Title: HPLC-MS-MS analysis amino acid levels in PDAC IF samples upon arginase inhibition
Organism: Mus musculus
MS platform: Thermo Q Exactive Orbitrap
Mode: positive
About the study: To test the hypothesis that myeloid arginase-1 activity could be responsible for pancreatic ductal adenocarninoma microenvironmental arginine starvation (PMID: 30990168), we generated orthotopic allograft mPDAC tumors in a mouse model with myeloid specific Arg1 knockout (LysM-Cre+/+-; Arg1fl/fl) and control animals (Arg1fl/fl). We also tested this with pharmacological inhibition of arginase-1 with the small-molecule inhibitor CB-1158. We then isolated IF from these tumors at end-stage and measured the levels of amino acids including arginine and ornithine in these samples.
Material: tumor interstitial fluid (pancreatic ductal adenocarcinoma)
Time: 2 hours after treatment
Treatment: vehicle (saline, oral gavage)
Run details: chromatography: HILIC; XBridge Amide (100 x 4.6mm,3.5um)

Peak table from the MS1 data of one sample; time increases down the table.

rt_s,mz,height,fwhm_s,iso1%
463,307.2221,6.8e5,9,17
463,162.0498,6.5e5,9,-
463,130.0672,4.6e5,10,-
463,104.1199,4.6e5,6,-
463,184.0376,4.2e5,10,-
463,193.9978,3.2e5,9,-
463,168.0636,3.2e5,7,-
463,200.0116,1.7e5,9,-
463,194.1123,1.6e5,10,-
463,147.0439,1.4e5,10,-
463,290.0757,1.3e5,7,-
463,173.0813,1.0e5,10,-
463,144.0959,8.9e4,13,-
463,247.2400,6.8e4,10,-
463,280.0485,6.7e4,6,-
463,328.0310,5.7e4,6,-
463,74.0235,5.5e4,14,-
464,104.1018,6.1e5,11,-
464,123.0439,2.4e5,11,-
464,147.1172,1.0e5,21,-
464,98.9749,8.7e4,11,-
464,180.0220,5.8e4,6,-
465,207.2062,4.6e5,11,-
465,104.0991,2.6e5,14,-
465,104.1155,2.4e5,14,-
465,104.0930,2.4e5,13,-
465,176.0106,1.7e5,6,-
465,124.0953,1.5e5,7,-
465,160.0366,7.6e4,7,-
467,317.1222,7.1e5,7,-
467,248.1487,6.9e5,10,11
467,148.1136,4.5e5,24,-
467,307.0950,4.0e5,7,13
467,310.9735,3.1e5,7,-
467,435.9885,2.6e5,9,-
467,294.9998,2.3e5,9,-
467,332.2207,2.2e5,6,-
467,420.0140,1.7e5,6,-
467,203.9315,1.6e5,7,-
467,451.9620,1.1e5,17,-
467,261.9454,1.1e5,7,-
467,326.9386,7.6e4,6,-
467,264.0320,6.8e4,14,-
467,60.0809,6.7e4,14,-
467,196.1074,6.2e4,6,-
467,200.0035,4.4e4,19,-
467,190.1013,4.2e4,9,-
468,493.1291,5.6e5,7,12
468,198.0870,2.3e5,7,-
468,265.0159,2.0e5,9,-
468,204.9949,1.7e5,16,-
468,338.0860,1.1e5,9,-
468,187.9573,1.1e5,20,-
468,411.1164,1.1e5,9,-
468,245.0962,1.0e5,6,-
468,310.9648,9.5e4,10,-
468,211.0120,9.2e4,6,-
468,160.1159,8.5e4,106,-
468,499.1430,7.9e4,6,-
468,213.1227,6.6e4,10,-
468,368.1152,6.2e4,7,-
468,332.0051,4.4e4,10,-
470,104.1118,6.4e5,17,-
470,273.0179,5.8e5,16,-
470,330.0091,5.6e5,10,-
470,126.0141,4.0e5,10,-
470,126.0040,3.9e5,7,-
470,168.0434,3.4e5,10,-
470,126.0722,3.1e5,16,-
470,126.0105,3.0e5,8,-
470,103.6124,2.7e5,10,-
470,230.0439,2.5e5,13,-
470,104.0783,2.4e5,13,-
470,185.0586,2.1e5,16,-
470,165.1262,1.2e5,17,-
470,184.0748,1.1e5,13,-
470,164.9771,1.0e5,16,-
470,60.0806,8.8e4,17,-
470,288.9831,8.2e4,13,-
470,76.0877,6.7e4,9,-
470,174.1122,6.4e4,14,-
470,436.2525,4.9e4,10,-
470,212.1487,4.4e4,9,-
471,104.1431,6.1e5,26,-
471,125.3664,4.4e5,6,-
471,104.6025,3.8e5,14,-
471,126.0368,3.7e5,10,-
471,126.6842,3.6e5,10,-
471,104.6043,3.1e5,8,-
471,103.6139,3.0e5,27,-
471,125.9838,2.5e5,13,-
471,400.0274,2.2e5,13,-
471,104.1205,2.2e5,7,-
471,205.0965,2.2e5,6,-
471,306.0480,1.7e5,9,-
471,447.3453,1.3e5,13,-
471,144.0454,1.1e5,14,-
471,257.1161,1.1e5,11,-
471,264.1332,1.0e5,9,-
471,64.9688,8.7e4,11,-
471,62.7580,5.0e4,7,-
473,70.0651,7.1e5,4,-
473,126.6822,4.4e5,9,-
473,125.3644,4.3e5,11,-
473,270.0096,2.5e5,10,-
473,395.0232,1.8e5,10,-
473,332.5164,9.9e4,9,-
473,398.0190,7.7e4,10,-
473,149.0028,6.8e4,13,-
474,116.0655,3.1e5,4,-
474,252.0342,1.7e5,10,-
474,144.0478,1.2e5,10,-
474,115.0499,9.0e4,10,-
474,471.3525,7.1e4,16,-
474,280.0958,4.1e4,11,-
475,133.0607,3.6e5,9,-
475,80.9635,1.8e5,10,-
475,399.0345,1.4e5,13,-
475,258.0751,1.2e5,9,-
475,295.1279,1.1e5,10,-
475,104.6056,1.0e5,19,-
477,116.0655,6.6e5,7,-
477,189.0299,5.7e5,16,-
477,497.1267,2.4e5,7,-
477,116.0259,2.1e5,6,-
477,288.9918,1.9e5,16,-
477,126.0408,1.6e5,11,-
477,116.0785,1.4e5,9,-
477,116.0550,1.3e5,9,-
477,230.1857,1.2e5,25,-
477,122.0367,1.0e5,7,-
477,152.0703,6.0e4,17,-
477,219.1222,4.6e4,43,-
478,491.1136,6.8e5,7,-
478,121.0872,6.3e5,9,-
478,261.1439,4.1e5,9,-
478,388.0807,3.5e5,7,-
478,157.0968,3.1e5,13,-
478,166.1071,2.8e5,16,-
478,125.9733,2.2e5,9,-
478,294.9997,1.8e5,7,-
478,211.0120,1.5e5,7,-
478,120.0806,1.5e5,35,-
478,163.1106,1.5e5,13,-
478,115.4891,1.4e5,7,-
478,404.0553,1.3e5,7,-
478,116.6543,1.1e5,9,-
478,121.4574,1.1e5,12,-
478,272.1252,9.2e4,9,-
478,113.0707,6.7e4,100,-
480,176.0080,7.0e5,7,-
480,160.0341,6.9e5,7,-
480,166.0480,3.2e5,7,-
480,116.6557,1.9e5,10,-
480,115.4904,1.8e5,10,-
480,394.0940,1.5e5,7,-
480,239.0870,8.1e4,7,-
480,74.0721,7.9e4,10,-
480,457.9695,7.6e4,6,-
480,231.1333,6.8e4,6,-
480,194.1284,5.8e4,20,-
480,108.0680,5.3e4,25,-
480,244.2015,3.7e4,14,-
481,182.0218,3.7e5,7,-
481,255.0646,2.6e5,10,-
481,191.9818,2.2e5,10,-
481,127.0499,1.8e5,10,-
481,214.0381,1.6e5,9,-
481,332.9554,1.5e5,6,-
481,138.9379,1.4e5,10,-
481,261.0783,1.3e5,7,-
481,426.0367,9.5e4,7,-
481,109.0757,8.1e4,56,-
481,274.0592,7.9e4,9,-
481,281.0539,7.0e4,10,-
481,142.0860,6.6e4,29,-
481,186.1121,6.4e4,22,-
481,82.0262,6.3e4,13,-
481,220.0519,5.8e4,6,-
481,437.9848,5.7e4,17,-
481,104.0895,4.5e4,9,-
483,246.2364,4.7e5,42,-
483,80.9477,2.4e5,26,-
483,204.1335,2.1e5,14,-
483,285.0129,2.1e5,9,-
483,116.0841,2.1e5,12,-
483,348.9293,1.1e5,7,-
483,116.0804,9.0e4,7,-
483,116.1053,7.8e4,16,-
483,221.0418,7.7e4,6,-
483,103.6153,7.1e4,7,-
483,223.2727,6.6e4,23,-
483,104.1220,5.8e4,20,-
483,145.0995,4.7e4,7,-
483,173.0208,4.4e4,7,-
484,205.0678,4.4e5,9,-
484,211.2728,3.5e5,22,11
484,269.0393,2.3e5,9,-
484,355.1095,1.6e5,12,-
484,177.1344,1.3e5,16,-
484,377.0917,9.1e4,7,-
484,306.9946,6.5e4,6,-
484,121.9743,5.9e4,22,-
484,210.2665,5.8e4,16,-
484,415.0470,4.0e4,9,-
486,297.1438,1.0e5,12,-
486,110.0599,9.0e4,75,-
486,279.0470,8.6e4,13,-
486,275.1596,7.7e4,9,-
486,76.0756,6.2e4,38,-
486,104.0785,6.2e4,16,-
486,402.0965,4.3e4,15,-
486,104.0335,4.1e4,10,-
486,105.1063,3.9e4,10,-
486,111.0550,3.4e4,22,-
487,60.0558,3.3e5,19,-
487,279.0381,2.8e5,16,-
487,124.0864,2.0e5,10,-
487,127.0321,1.2e5,13,-
487,231.0930,1.2e5,10,-
487,481.1648,1.1e5,9,-
487,339.0589,1.1e5,12,-
487,196.0965,1.0e5,10,-
487,497.1388,8.0e4,9,-
487,143.1176,7.9e4,20,-
487,274.0917,6.3e4,7,-
487,148.0601,5.8e4,20,-
487,326.0095,4.8e4,6,-
487,453.2083,3.5e4,9,-
487,163.1326,3.3e4,16,-
488,186.1055,5.0e5,10,-
488,219.0261,2.8e5,15,-
488,252.1436,1.7e5,22,-
488,259.0920,1.4e5,7,-
488,224.1250,1.3e5,10,-
488,215.1386,1.2e5,23,-
488,112.1120,1.1e5,29,-
488,288.1482,1.0e5,12,-
488,459.1828,9.2e4,9,-
488,263.0735,8.7e4,12,-
488,262.0810,7.7e4,7,-
488,224.0615,7.2e4,10,-
488,246.1068,6.6e4,7,-
488,290.0329,6.4e4,13,-
488,117.1019,6.3e4,30,-
488,245.1062,5.4e4,13,-
488,207.0986,4.9e4,7,-
488,212.9991,4.9e4,9,-
488,353.9871,4.4e4,6,-
488,310.0355,3.3e4,7,-
488,107.0742,3.1e4,6,-
490,122.0868,6.8e5,17,-
490,206.0477,3.5e5,9,-
490,203.0521,2.7e5,13,-
490,198.0969,2.0e5,15,-
490,140.0679,1.2e5,16,-
490,122.0743,1.1e5,23,-
490,293.0625,9.1e4,10,-
490,130.1588,7.7e4,30,-
490,194.1021,7.5e4,13,-
490,318.1901,7.5e4,7,-
490,150.0769,6.2e4,12,-
490,244.9467,5.2e4,7,-
490,378.1314,4.6e4,9,-
490,180.1016,4.1e4,10,-
490,306.0068,3.9e4,10,-
490,278.0798,3.7e4,6,-
490,248.9757,3.6e4,7,-
490,358.2689,3.3e4,7,-
490,73.0841,3.1e4,17,-
491,194.1172,5.7e5,22,-
491,227.0788,2.4e5,10,-
491,180.0861,2.1e5,20,-
491,211.1048,1.6e5,10,-
491,320.0645,1.2e5,13,-
491,228.9731,1.1e5,12,-
491,263.0609,1.0e5,16,-
491,375.0972,8.9e4,19,-
491,264.9497,8.8e4,9,-
491,302.9049,6.6e4,9,-
491,286.9314,6.3e4,10,-
491,147.1620,5.6e4,16,-
491,208.1621,5.4e4,22,-
491,118.0819,5.3e4,9,-
491,277.0889,4.8e4,15,-
491,227.1133,4.4e4,6,-
491,177.1424,4.0e4,15,-
491,96.0636,3.0e4,12,-
491,190.1071,3.0e4,7,-
491,145.0493,2.9e4,9,-
493,189.1230,3.5e5,12,10
493,106.0860,2.3e5,15,-
493,60.0639,4.2e4,23,-
493,138.0911,3.3e4,13,-
493,204.2200,3.0e4,16,-
494,215.2226,5.6e5,27,11
494,129.1383,4.8e5,23,8
494,122.0766,3.8e5,12,-
494,104.6047,1.1e5,13,-
494,150.1123,7.2e4,25,-
494,301.0287,4.9e4,16,-
494,348.2732,3.0e4,10,-
496,164.1278,5.6e5,15,9
496,112.8955,4.8e5,22,-
496,160.0965,4.7e5,12,-
496,203.1387,3.8e5,10,10
496,184.0899,1.9e5,15,-
496,102.0913,1.8e5,29,-
496,143.0813,1.8e5,10,-
496,114.8925,1.4e5,13,-
496,98.9187,1.3e5,23,-
496,188.1753,9.1e4,42,-
496,247.2399,8.1e4,25,-
496,174.0329,7.7e4,9,-
496,180.0899,7.0e4,9,-
496,270.9821,6.6e4,10,-
496,208.1327,6.5e4,13,-
496,89.1072,5.4e4,26,-
496,190.9713,5.3e4,7,-
496,198.0524,4.8e4,13,-
496,186.0578,4.2e4,13,-
496,256.9818,4.2e4,13,-
496,154.2151,4.2e4,19,-
496,125.1071,4.1e4,20,-
496,190.1183,3.7e4,7,-
496,227.1748,3.5e4,13,-
496,139.1220,3.2e4,7,-
496,372.3459,3.0e4,13,-
497,257.2331,6.5e5,43,17
497,131.1177,5.3e5,42,-
497,96.9217,3.8e5,25,-
497,202.9689,3.0e5,9,-
497,218.9427,2.4e5,12,-
497,138.9380,1.8e5,14,-
497,144.9272,1.3e5,10,-
497,160.9012,1.3e5,10,-
497,346.3306,1.1e5,25,-
497,278.9550,1.1e5,9,-
497,252.9716,9.1e4,9,-
497,217.1041,8.1e4,12,-
497,261.1304,7.2e4,16,-
497,196.9520,7.1e4,13,-
497,262.9813,7.0e4,7,-
497,288.0742,6.2e4,7,-
497,220.0490,5.8e4,7,-
497,83.0628,5.5e4,13,-
497,277.1040,5.2e4,16,-
497,176.8749,4.5e4,6,-
497,228.2319,4.3e4,22,-
497,244.1904,4.0e4,15,-
497,321.1303,3.9e4,16,-
497,233.0781,3.7e4,15,-
497,431.1396,3.2e4,7,-
497,93.0649,3.1e4,15,-
497,268.9455,3.1e4,9,-
497,159.0913,3.0e4,9,-
499,191.1386,3.8e5,10,-
499,146.0186,2.8e5,14,-
499,186.9949,2.2e5,12,-
499,78.9556,1.8e5,13,-
499,161.0917,1.6e5,12,-
499,94.9295,1.6e5,12,-
499,247.1283,1.3e5,10,-
499,380.1471,9.3e4,7,-
499,148.0426,7.5e4,9,-
499,135.0027,7.3e4,10,-
499,180.9781,7.3e4,12,-
499,256.1748,6.4e4,38,-
499,311.1233,6.0e4,7,-
499,150.9766,5.8e4,13,-
499,286.2483,5.8e4,7,-
499,165.1132,5.6e4,15,-
499,284.9718,5.2e4,7,-
499,217.1178,5.1e4,9,-
499,128.9533,5.0e4,9,-
499,166.0973,3.9e4,16,-
499,265.0806,3.6e4,9,-
499,300.2009,3.1e4,13,-
500,176.1390,5.9e5,9,-
500,94.0618,5.1e5,7,-
500,122.9641,7.4e4,13,-
500,121.4559,6.8e4,13,-
500,281.0542,3.7e4,9,-
502,310.1125,4.0e5,11,-
502,162.0765,4.0e5,20,-
502,257.0029,3.2e5,10,-
502,161.1517,2.4e5,14,-
502,241.0291,1.8e5,10,-
502,153.9909,1.6e5,10,-
502,197.0893,1.4e5,7,-
502,332.0941,1.3e5,10,-
502,213.0630,1.1e5,11,-
502,272.9767,1.1e5,9,-
502,82.9447,8.2e4,23,-
502,281.0390,7.3e4,9,-
502,124.0584,5.6e4,23,-
502,62.9818,4.8e4,9,-
503,178.9710,2.6e5,9,-
503,245.1857,1.5e5,16,-
503,259.0574,1.5e5,13,-
